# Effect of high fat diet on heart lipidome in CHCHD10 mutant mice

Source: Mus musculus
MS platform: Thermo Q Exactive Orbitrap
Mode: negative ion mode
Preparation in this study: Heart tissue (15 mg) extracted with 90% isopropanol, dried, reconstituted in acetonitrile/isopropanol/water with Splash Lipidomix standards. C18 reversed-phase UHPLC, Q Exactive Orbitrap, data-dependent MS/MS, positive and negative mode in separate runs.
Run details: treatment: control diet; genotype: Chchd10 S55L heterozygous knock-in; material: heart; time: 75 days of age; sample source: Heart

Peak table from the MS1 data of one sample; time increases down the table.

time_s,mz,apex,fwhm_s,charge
1212,943.672,6.2e4,5,-
1213,820.614,2.9e5,8,1
1213,1546.185,1.4e5,9,1
1213,901.632,1.3e5,8,-
1213,786.602,9.8e4,11,1
1213,822.633,4.9e4,8,-
1215,698.550,2.3e5,11,1
1215,952.628,2.2e5,10,-
1215,1152.764,1.4e5,9,1
1215,249.978,1.4e5,165,-
1215,1500.192,8.6e4,7,1
1215,879.549,7.2e4,10,-
1215,1572.194,4.9e4,9,-
1215,390.870,4.6e4,12,-
1215,978.641,4.4e4,8,-
1216,1586.952,3.5e5,9,1
1216,849.671,3.2e5,9,1
1216,836.592,2.0e5,9,1
1216,1369.858,2.0e5,9,1
1216,838.635,9.4e4,13,1
1216,982.600,9.0e4,11,1
1216,866.627,6.6e4,11,1
1216,874.606,6.4e4,11,-
1216,930.586,6.1e4,7,-
1216,1002.711,5.4e4,12,-
1216,962.564,5.2e4,19,-
1216,1020.615,4.5e4,5,-
1217,914.611,5.3e5,11,1
1217,857.676,4.7e5,11,1
1217,816.614,3.3e5,14,-
1217,863.614,3.3e5,11,1
1217,1517.213,9.5e4,6,1
1217,931.599,8.3e4,12,1
1217,754.620,6.3e4,8,1
1218,1209.734,3.9e5,13,1
1218,868.610,2.7e5,11,1
1218,953.624,2.6e5,12,1
1218,902.629,1.6e5,13,-
1218,793.599,1.2e5,7,-
1218,650.951,9.8e4,51,1
